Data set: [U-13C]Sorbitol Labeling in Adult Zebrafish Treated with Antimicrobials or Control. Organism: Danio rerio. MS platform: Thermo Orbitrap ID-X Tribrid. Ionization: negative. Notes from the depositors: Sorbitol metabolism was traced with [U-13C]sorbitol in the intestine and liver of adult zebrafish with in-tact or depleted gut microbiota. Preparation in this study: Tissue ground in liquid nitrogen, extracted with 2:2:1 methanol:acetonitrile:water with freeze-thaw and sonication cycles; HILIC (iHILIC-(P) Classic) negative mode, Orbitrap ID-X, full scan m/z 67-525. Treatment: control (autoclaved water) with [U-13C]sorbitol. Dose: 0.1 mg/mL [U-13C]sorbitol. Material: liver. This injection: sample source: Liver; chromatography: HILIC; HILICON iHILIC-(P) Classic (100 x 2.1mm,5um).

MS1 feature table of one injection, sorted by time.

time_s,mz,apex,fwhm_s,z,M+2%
1087,78.959,2.5e4,7,-,-
1087,174.952,1.3e4,8,-,-
1087,248.975,3.2e3,5,-,-
1088,121.031,6.8e3,12,1,-
1089,125.900,4.2e4,10,1,-
1089,99.020,2.8e3,4,-,-
1091,95.025,2.9e3,4,-,-
1091,78.959,2.7e4,17,-,-
1092,123.902,1.0e5,23,-,-
1093,78.959,2.0e4,5,-,-
1093,147.030,2.9e3,5,-,-
1093,99.008,3.8e3,4,-,-
1093,173.424,2.9e3,6,-,-
1095,96.960,3.2e3,4,-,-
1096,125.900,3.9e4,5,-,-
1096,99.020,2.9e3,5,-,-
1097,174.952,1.3e4,7,-,-
1099,173.423,3.1e3,26,-,-
1100,113.989,3.7e3,8,-,-
1101,128.011,3.5e3,5,-,-
1101,125.900,4.2e4,20,-,-
1101,117.019,8.1e3,193,-,-
1101,101.061,3.4e3,8,-,-
1102,114.936,5.0e4,15,-,-
1102,151.043,3.6e3,13,-,-
1102,174.966,3.6e3,7,-,-
1102,113.000,4.2e3,5,-,-
1103,174.952,1.2e4,7,-,-
1105,147.030,3.2e3,14,-,-
1106,123.902,1.0e5,24,-,-
1106,78.959,2.0e4,5,-,-
1106,118.993,1.8e4,45,-,-
1106,121.031,8.7e3,19,-,-
1107,116.934,1.7e4,74,-,-
1107,270.103,4.4e3,5,-,-
1111,78.959,1.6e4,4,-,-
1111,121.031,6.1e3,5,-,-
1111,238.884,3.1e3,4,-,-
1113,174.952,1.3e4,4,-,-
1113,238.885,4.5e3,7,-,-
1114,201.027,3.6e3,3,-,-
1114,156.949,2.9e3,67,-,-
1114,238.898,6.5e3,9,-,-
1116,414.856,7.1e3,11,-,-
1116,240.895,5.0e3,11,-,-
1117,260.873,1.0e4,12,-,-
1117,141.020,7.7e3,30,-,-
1117,436.837,6.9e3,13,-,-
1117,158.925,2.9e3,13,-,-
1117,125.900,3.8e4,3,-,-
1117,458.819,3.5e3,12,-,-
1119,174.952,1.2e4,8,-,-
1122,125.900,3.8e4,5,-,-
1123,141.020,8.3e3,16,-,-
1124,141.014,3.3e3,4,-,-
1124,272.926,2.9e3,7,-,-
1127,116.036,3.7e3,10,-,-
1127,101.061,3.4e3,10,-,-
1127,111.020,2.8e3,10,-,-
1128,243.011,3.2e3,5,-,-
1128,82.041,3.1e3,5,-,-
1129,125.900,3.8e4,8,-,-
1129,88.004,3.1e3,7,-,-
1129,78.959,2.6e4,20,-,-
1131,130.087,2.2e4,147,-,-
1131,174.952,1.4e4,4,-,-
1132,123.902,9.8e4,11,-,-
1132,125.900,3.7e4,5,-,-
1133,78.959,2.5e4,4,-,-
1133,174.952,1.2e4,2,-,-
1133,117.020,4.4e3,3,-,-
1136,123.902,9.7e4,10,-,-
1137,174.952,1.3e4,7,-,-
1139,125.900,4.0e4,8,-,-
1139,151.043,3.6e3,27,-,-
1139,78.959,2.1e4,4,-,-
1139,75.009,1.4e4,48,-,-
1139,88.041,3.5e3,10,-,-
1142,115.041,4.0e3,2,-,-
1143,101.061,2.8e3,6,-,-
1143,174.952,1.2e4,7,-,-
1144,125.900,3.4e4,2,-,-
1145,78.959,1.3e4,4,-,-
1145,141.020,9.2e3,29,-,-
1145,114.020,2.8e3,4,-,-
1147,121.031,7.6e3,7,-,-
1148,174.952,1.4e4,10,-,-
1148,125.900,4.0e4,5,-,-
1148,78.959,2.4e4,8,-,-
1149,88.004,2.8e3,5,-,-
1149,123.902,1.0e5,11,-,-
1150,94.981,3.5e4,5,-,-
1151,125.900,3.2e4,4,-,-
1152,101.061,3.0e3,7,-,-
1152,173.424,2.9e3,8,-,-
1154,161.046,3.0e3,9,-,-
1154,270.103,3.5e3,4,-,-
1155,125.900,4.1e4,9,-,-
1155,120.038,2.0e4,10,-,-
1155,99.007,4.0e3,4,-,-
1157,82.041,4.2e3,6,-,-
1158,174.952,1.2e4,5,-,-
1160,123.902,9.9e4,13,-,-
1160,125.900,4.2e4,5,-,-
1161,78.959,2.3e4,5,-,-
1161,120.038,2.0e4,8,-,-
1162,121.031,7.7e3,14,-,-
1164,125.900,3.2e4,2,-,-
1165,141.020,7.9e3,39,-,-
1166,68.996,4.4e4,4,-,-
1166,78.959,2.4e4,4,-,-
